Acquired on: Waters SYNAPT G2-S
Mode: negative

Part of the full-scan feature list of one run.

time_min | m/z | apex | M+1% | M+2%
7.37 | 279.159 | 6.9e2 | - | -
7.37 | 533.233 | 4.7e2 | - | -
7.37 | 353.033 | 3.7e2 | - | -
7.37 | 499.175 | 3.7e2 | - | -
7.37 | 486.092 | 3.0e2 | - | -
7.37 | 383.025 | 2.2e2 | - | -
7.39 | 227.128 | 2.8e3 | - | -
7.39 | 264.123 | 2.0e3 | - | -
7.39 | 353.124 | 1.8e3 | 30 | -
7.39 | 309.133 | 1.6e3 | 28 | -
7.39 | 344.153 | 1.0e3 | - | -
7.39 | 353.196 | 7.2e2 | - | -
7.39 | 314.052 | 5.9e2 | - | -
7.39 | 313.060 | 5.6e2 | - | -
7.39 | 301.017 | 4.5e2 | - | -
7.39 | 337.037 | 3.9e2 | - | -
7.39 | 470.185 | 3.9e2 | - | -
7.39 | 215.036 | 2.1e2 | - | -
7.40 | 363.181 | 3.9e3 | 17 | -
7.40 | 380.974 | 2.5e3 | 17 | 11
7.40 | 364.997 | 1.7e3 | 17 | -
7.40 | 285.039 | 1.3e3 | 20 | -
7.40 | 193.086 | 8.1e2 | - | -
7.40 | 268.037 | 6.5e2 | - | -
7.40 | 295.115 | 2.8e2 | - | -
7.40 | 315.054 | 2.2e2 | - | -
7.40 | 195.069 | 2.2e2 | - | -
7.42 | 1067.543 | 4.1e3 | 53 | 20
7.42 | 407.007 | 3.5e3 | 20 | -
7.42 | 447.238 | 7.7e2 | - | -
7.42 | 1135.531 | 6.7e2 | - | -
7.42 | 327.051 | 4.4e2 | - | -
7.42 | 376.998 | 2.5e2 | - | -
7.44 | 1113.548 | 4.0e3 | 55 | 22
7.44 | 267.030 | 2.6e2 | - | -
7.46 | 284.032 | 1.6e3 | - | -
7.46 | 302.144 | 3.2e2 | - | -
7.46 | 207.139 | 2.9e2 | - | -
7.46 | 359.165 | 2.0e2 | - | -
7.47 | 207.069 | 1.2e3 | - | -
7.47 | 349.038 | 7.0e2 | 33 | -
7.47 | 367.175 | 3.7e2 | - | -
7.47 | 588.213 | 2.2e2 | - | -
7.47 | 381.086 | 2.1e2 | - | -
7.49 | 525.246 | 1.4e3 | 32 | -
7.49 | 290.143 | 1.1e3 | - | -
7.49 | 400.996 | 6.1e2 | - | -
7.49 | 233.118 | 5.5e2 | - | -
7.49 | 637.300 | 2.9e2 | - | -
7.51 | 1037.532 | 2.3e3 | 48 | -
7.51 | 277.144 | 8.2e2 | - | -
7.51 | 361.165 | 6.5e2 | - | -
7.51 | 1084.544 | 5.6e2 | - | -
7.51 | 311.132 | 2.3e2 | - | -
7.54 | 329.106 | 1.0e3 | - | -
7.54 | 409.185 | 2.8e2 | - | -
7.54 | 327.217 | 2.4e2 | - | -
7.54 | 351.015 | 2.4e2 | - | -
7.54 | 392.992 | 2.2e2 | - | -
7.55 | 311.223 | 3.1e3 | - | -
7.55 | 403.176 | 4.9e2 | - | -
7.55 | 379.208 | 4.4e2 | - | -
7.55 | 624.321 | 3.3e2 | 38 | -
7.55 | 279.124 | 3.0e2 | - | -
7.55 | 353.106 | 2.3e2 | - | -
7.55 | 954.441 | 2.3e2 | - | -
7.57 | 351.181 | 2.6e3 | 19 | -
7.57 | 349.165 | 1.4e3 | 17 | -
7.57 | 277.108 | 8.2e2 | - | -
7.57 | 555.044 | 3.9e2 | - | -
7.57 | 330.136 | 3.6e2 | - | -
7.57 | 314.111 | 3.2e2 | - | -
7.57 | 350.167 | 3.1e2 | - | -
7.59 | 358.131 | 3.4e2 | - | -
7.60 | 359.063 | 1.3e3 | 14 | -
7.60 | 921.488 | 4.9e2 | - | -
7.60 | 335.186 | 4.6e2 | - | -
7.60 | 270.052 | 2.8e2 | - | -
7.60 | 499.218 | 2.2e2 | - | -
7.62 | 547.016 | 7.7e2 | - | -
7.62 | 313.111 | 6.1e2 | - | -
7.64 | 309.101 | 1.2e3 | 21 | -
7.64 | 309.172 | 6.3e2 | 19 | -
7.64 | 311.149 | 3.4e2 | - | -
7.64 | 343.049 | 3.3e2 | - | -
7.66 | 309.207 | 1.1e3 | - | -
7.66 | 243.196 | 5.1e2 | - | -
7.66 | 253.050 | 3.0e2 | - | -
7.66 | 184.105 | 2.7e2 | - | -
7.66 | 794.413 | 2.3e2 | - | -
7.67 | 615.354 | 1.7e3 | - | -
7.67 | 183.102 | 9.7e2 | - | -
7.67 | 343.212 | 8.0e2 | - | -
7.67 | 365.195 | 7.8e2 | - | -
7.72 | 535.255 | 2.3e3 | - | -
7.72 | 351.054 | 6.6e2 | - | -
7.72 | 342.138 | 6.4e2 | - | -
7.72 | 953.441 | 4.4e2 | - | -
7.72 | 265.150 | 3.2e2 | - | -
7.72 | 376.998 | 2.1e2 | - | -
7.72 | 548.020 | 2.1e2 | - | -
7.74 | 541.030 | 1.1e3 | - | -
7.74 | 275.095 | 7.6e2 | - | -
7.75 | 301.156 | 9.8e2 | - | -
7.75 | 602.191 | 2.5e2 | - | -
7.77 | 352.185 | 5.4e2 | - | -
7.77 | 562.992 | 2.4e2 | - | -
7.77 | 279.196 | 2.1e2 | - | -
7.79 | 293.139 | 2.4e3 | 15 | -
7.79 | 793.402 | 2.4e3 | - | -
7.79 | 417.193 | 3.7e2 | - | -
7.79 | 795.409 | 3.3e2 | - | -
7.79 | 555.047 | 3.0e2 | - | -
7.79 | 253.106 | 3.0e2 | - | -
7.80 | 346.169 | 3.5e3 | 18 | 4
7.80 | 791.386 | 7.8e2 | 37 | -
7.80 | 955.459 | 2.3e2 | - | -
7.84 | 283.061 | 3.2e3 | 19 | -
7.84 | 398.125 | 3.1e2 | - | -
7.86 | 379.014 | 1.3e3 | 23 | -
7.86 | 268.037 | 1.1e3 | - | -
7.86 | 385.078 | 5.2e2 | - | -
7.86 | 299.055 | 3.4e2 | - | -
7.86 | 375.181 | 2.7e2 | - | -
7.87 | 313.238 | 3.1e3 | - | -
7.87 | 296.096 | 4.7e2 | - | -
7.90 | 265.145 | 4.2e3 | 14 | 3
7.92 | 311.222 | 1.8e3 | 27 | -
7.92 | 355.121 | 3.8e2 | - | -
7.94 | 361.078 | 1.5e3 | 16 | 18
7.94 | 351.181 | 1.2e3 | 24 | -
7.94 | 351.017 | 6.3e2 | - | -
7.94 | 303.126 | 6.2e2 | - | -
7.94 | 379.178 | 3.7e2 | - | -
7.95 | 259.062 | 4.3e2 | - | -
7.97 | 721.366 | 8.6e2 | - | -
7.97 | 305.141 | 7.2e2 | - | -
7.97 | 311.167 | 2.1e2 | - | -
7.99 | 279.124 | 2.7e2 | - | -
7.99 | 527.038 | 2.4e2 | - | -
8.00 | 377.197 | 6.0e2 | - | -
8.00 | 795.412 | 2.8e2 | - | -
8.00 | 379.212 | 2.7e2 | - | -
8.02 | 631.384 | 1.6e3 | 45 | -
8.02 | 313.234 | 3.2e2 | - | -
8.02 | 555.041 | 2.1e2 | - | -
8.04 | 315.254 | 1.5e3 | - | -
8.04 | 313.238 | 8.5e2 | - | -
8.04 | 809.400 | 3.2e2 | - | -
8.04 | 895.396 | 3.0e2 | - | -
8.04 | 474.086 | 2.4e2 | - | -
8.04 | 343.127 | 2.2e2 | - | -
8.06 | 275.059 | 3.9e2 | - | -
8.06 | 238.116 | 2.6e2 | - | -
8.08 | 702.278 | 1.1e3 | 36 | 13
8.08 | 445.222 | 9.9e2 | - | -
8.08 | 349.000 | 4.4e2 | - | -
8.08 | 185.118 | 2.8e2 | - | -
8.08 | 189.038 | 2.0e2 | - | -
8.10 | 293.212 | 2.7e3 | 29 | -
8.10 | 361.199 | 4.7e2 | - | -
8.10 | 562.992 | 3.1e2 | - | -
8.12 | 702.284 | 1.1e3 | 35 | 12
8.12 | 237.113 | 1.1e3 | - | -
8.12 | 367.212 | 4.8e2 | - | -
8.12 | 269.211 | 2.6e2 | - | -
8.12 | 602.188 | 2.2e2 | - | -
8.14 | 209.085 | 1.1e3 | - | -
8.14 | 377.161 | 6.0e2 | - | -
8.14 | 499.218 | 2.5e2 | - | -
8.15 | 411.980 | 2.7e2 | - | -
8.17 | 315.254 | 2.1e3 | - | -
8.17 | 355.248 | 2.0e3 | - | -
8.17 | 638.331 | 2.0e3 | 24 | -
8.17 | 295.227 | 1.2e3 | - | -
8.17 | 723.381 | 8.9e2 | - | -
8.17 | 364.184 | 3.5e2 | - | -
8.17 | 443.206 | 2.8e2 | - | -
8.17 | 317.106 | 2.1e2 | - | -
8.19 | 351.181 | 1.4e3 | 21 | -
8.19 | 345.135 | 3.1e2 | - | -
8.19 | 486.088 | 2.7e2 | - | -
8.19 | 555.046 | 2.3e2 | - | -
8.20 | 181.087 | 2.7e2 | - | -
8.20 | 393.192 | 2.6e2 | - | -
8.20 | 337.038 | 2.1e2 | - | -
8.22 | 476.278 | 3.1e3 | - | -
8.22 | 333.170 | 1.3e3 | 24 | -
8.22 | 365.197 | 7.7e2 | - | -
8.22 | 271.228 | 7.1e2 | - | -
8.22 | 499.294 | 6.8e2 | - | -
8.22 | 390.141 | 6.0e2 | - | -
8.22 | 939.426 | 4.2e2 | - | -
8.22 | 500.284 | 3.6e2 | - | -
8.22 | 347.186 | 2.9e2 | - | -
8.22 | 317.214 | 2.7e2 | - | -
8.22 | 225.076 | 2.6e2 | - | -
8.24 | 387.093 | 1.2e3 | - | -
8.24 | 291.196 | 4.4e2 | - | -
8.24 | 792.389 | 3.5e2 | - | -
